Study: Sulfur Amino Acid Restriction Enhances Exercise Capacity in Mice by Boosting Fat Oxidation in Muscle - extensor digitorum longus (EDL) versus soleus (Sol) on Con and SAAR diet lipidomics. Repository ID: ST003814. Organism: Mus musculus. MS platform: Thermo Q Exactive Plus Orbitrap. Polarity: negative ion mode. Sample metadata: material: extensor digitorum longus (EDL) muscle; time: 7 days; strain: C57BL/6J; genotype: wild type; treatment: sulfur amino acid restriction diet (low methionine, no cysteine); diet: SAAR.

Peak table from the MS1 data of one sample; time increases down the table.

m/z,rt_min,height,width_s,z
712.494,13.41,6.0e4,13,-
224.028,13.41,5.5e4,6,-
736.496,13.41,5.3e4,6,-
297.047,13.41,4.2e4,8,-
932.564,13.41,4.0e4,8,-
201.077,13.41,3.4e4,13,-
822.606,13.41,2.8e4,8,-
327.218,13.41,2.8e4,14,-
787.594,13.43,1.1e5,10,1
807.610,13.43,7.4e4,24,-
946.534,13.43,6.3e4,7,-
790.634,13.43,6.0e4,6,-
701.585,13.43,3.9e4,17,-
225.025,13.43,3.3e4,8,-
483.133,13.43,3.2e4,17,-
805.612,13.46,6.1e4,37,-
891.549,13.46,5.3e4,8,-
468.306,13.46,4.1e4,34,-
327.254,13.46,2.5e4,11,-
922.577,13.48,9.4e4,10,-
816.530,13.48,4.7e4,7,1
201.904,13.48,4.3e4,95,-
697.602,13.48,4.0e4,21,-
404.104,13.48,3.1e4,10,-
387.166,13.48,3.0e4,10,-
305.179,13.51,6.9e4,8,-
724.622,13.51,6.3e4,20,-
736.221,13.51,3.3e4,16,-
681.981,13.51,2.6e4,14,-
769.646,13.53,9.2e4,16,1
716.524,13.53,6.4e4,14,-
821.606,13.53,4.6e4,32,-
947.582,13.53,3.8e4,10,-
267.124,13.53,3.5e4,11,-
737.676,13.55,7.3e4,10,-
776.545,13.55,6.8e4,11,1
875.538,13.55,4.5e4,8,-
313.129,13.55,3.7e4,30,-
417.322,13.55,3.6e4,24,-
646.954,13.55,3.1e4,23,-
437.208,13.55,3.0e4,8,-
250.054,13.55,2.9e4,18,-
415.197,13.55,2.8e4,14,-
848.516,13.58,1.1e5,11,1
930.521,13.58,4.6e4,13,-
795.541,13.58,3.8e4,8,-
388.155,13.58,3.2e4,7,-
705.962,13.58,3.0e4,16,-
748.493,13.60,6.3e4,7,-
967.763,13.60,3.2e4,13,-
235.134,13.60,2.9e4,11,-
343.176,13.60,2.9e4,8,-
271.082,13.60,2.6e4,13,-
938.592,13.62,1.0e5,10,1
828.575,13.62,7.9e4,11,-
775.596,13.62,7.9e4,7,-
269.103,13.62,3.7e4,17,-
411.158,13.67,6.4e4,30,-
853.578,13.67,4.4e4,8,-
666.240,13.67,4.3e4,6,-
711.008,13.67,4.1e4,38,-
327.254,13.67,2.8e4,13,-
950.515,13.69,8.9e4,8,-
871.483,13.69,5.7e4,6,-
829.579,13.69,3.7e4,8,-
221.842,13.69,3.6e4,23,-
483.133,13.69,2.9e4,7,-
690.962,13.72,8.8e4,133,-
781.546,13.72,8.0e4,7,-
490.302,13.72,3.7e4,21,-
820.512,13.72,3.4e4,10,-
299.113,13.72,3.4e4,27,-
211.062,13.72,3.0e4,14,-
649.552,13.74,6.2e4,8,-
697.589,13.74,4.9e4,11,-
763.287,13.74,4.5e4,11,-
395.389,13.74,4.0e4,7,-
563.541,13.74,3.4e4,13,-
688.493,13.76,1.1e5,8,-
763.269,13.76,5.9e4,32,-
871.624,13.76,5.7e4,10,-
265.947,13.76,5.2e4,24,-
273.063,13.76,4.6e4,34,-
898.491,13.76,4.6e4,11,-
672.273,13.76,3.9e4,8,-
745.279,13.76,3.7e4,14,-
962.553,13.79,8.2e4,10,-
791.637,13.79,7.1e4,18,-
295.155,13.79,6.6e4,82,-
660.554,13.79,5.6e4,18,-
579.535,13.79,4.9e4,18,-
743.986,13.79,4.6e4,23,-
259.082,13.79,4.6e4,79,-
209.155,13.81,7.8e4,17,-
815.651,13.81,5.9e4,10,-
211.098,13.81,5.3e4,165,-
993.789,13.81,5.3e4,13,-
691.962,13.81,5.3e4,30,-
984.879,13.81,5.0e4,32,-
761.293,13.81,4.6e4,11,-
869.591,13.81,4.6e4,6,-
697.638,13.81,4.5e4,8,-
789.636,13.83,1.1e5,11,-
803.617,13.83,1.1e5,10,1
774.508,13.83,9.4e4,11,-
217.108,13.83,7.7e4,82,-
673.585,13.83,6.1e4,8,-
220.147,13.83,5.8e4,25,-
831.645,13.83,5.7e4,8,-
229.969,13.83,5.6e4,45,-
433.140,13.83,5.1e4,48,-
327.145,13.83,4.5e4,68,-
343.140,13.83,4.3e4,34,-
815.832,13.86,9.5e4,8,-
788.623,13.86,8.8e4,10,-
787.621,13.86,8.8e4,11,-
672.589,13.86,8.1e4,22,-
758.958,13.86,7.8e4,23,-
255.124,13.86,7.6e4,35,-
734.570,13.86,7.0e4,79,-
726.671,13.86,6.2e4,13,-
692.959,13.86,5.6e4,20,-
357.156,13.86,5.6e4,75,-
461.312,13.86,5.0e4,108,-
283.155,13.86,4.9e4,115,-
339.290,13.86,4.1e4,18,-
345.156,13.88,6.8e4,156,-
932.563,13.88,6.3e4,11,-
744.295,13.88,5.4e4,21,-
760.311,13.88,4.9e4,11,-
736.231,13.88,4.3e4,10,-
270.252,13.88,4.0e4,14,-
826.561,13.90,1.1e5,11,1
289.032,13.90,6.7e4,31,-
283.112,13.90,5.7e4,14,-
257.176,13.90,5.5e4,8,-
801.672,13.90,5.5e4,25,-
880.570,13.90,5.2e4,7,-
821.644,13.90,4.6e4,61,-
447.223,13.90,4.1e4,18,-
898.535,13.93,1.1e5,11,1
874.534,13.93,1.1e5,15,-
854.569,13.93,1.0e5,7,-
679.626,13.93,8.6e4,29,-
722.650,13.93,7.3e4,20,-
523.331,13.93,6.7e4,76,-
341.161,13.93,6.6e4,63,-
301.217,13.93,6.4e4,76,-
253.145,13.93,6.3e4,84,-
431.228,13.93,5.9e4,51,-
820.653,13.93,5.6e4,24,-
371.171,13.93,5.5e4,29,-
401.218,13.93,5.5e4,31,-
219.175,13.93,5.1e4,139,-
297.134,13.93,5.1e4,7,-
507.353,13.93,5.0e4,17,-
289.129,13.93,4.6e4,10,-
754.578,13.93,4.4e4,20,-
697.603,13.93,4.0e4,6,-
213.186,13.95,8.8e4,367,-
808.385,13.95,8.0e4,14,-
288.995,13.95,7.4e4,280,-
223.134,13.95,7.2e4,65,-
662.969,13.95,6.4e4,27,-
270.216,13.95,6.1e4,53,-
239.092,13.95,6.1e4,55,-
687.573,13.95,5.8e4,29,-
285.134,13.95,5.7e4,97,-
331.176,13.95,5.4e4,22,-
275.150,13.95,5.3e4,17,-
285.171,13.95,5.1e4,15,-
271.191,13.95,5.1e4,22,-
251.129,13.95,4.9e4,89,-
273.063,13.95,4.5e4,6,-
465.431,13.95,4.3e4,38,-
347.171,13.95,3.7e4,51,-
213.113,13.97,6.9e4,38,-
211.134,13.97,6.8e4,25,-
269.140,13.97,6.8e4,120,-
311.223,13.97,5.9e4,59,-
283.416,13.97,5.9e4,48,-
489.376,13.97,5.4e4,7,-
301.202,13.97,5.3e4,8,-
301.129,13.97,5.2e4,53,-
837.636,13.97,5.1e4,41,-
807.628,13.97,5.0e4,13,-
468.306,13.97,4.9e4,73,-
297.171,13.97,4.9e4,20,-
225.113,13.97,4.8e4,122,-
267.124,13.97,4.4e4,15,-
269.103,13.97,3.8e4,11,-
857.595,14.00,1.1e5,68,-
760.294,14.00,8.2e4,13,-
313.079,14.00,6.6e4,7,-
259.155,14.00,6.5e4,82,-
277.145,14.00,6.3e4,155,-
213.077,14.00,6.3e4,80,-
225.025,14.00,6.0e4,8,-
389.182,14.00,5.9e4,159,-
893.562,14.00,5.8e4,7,-
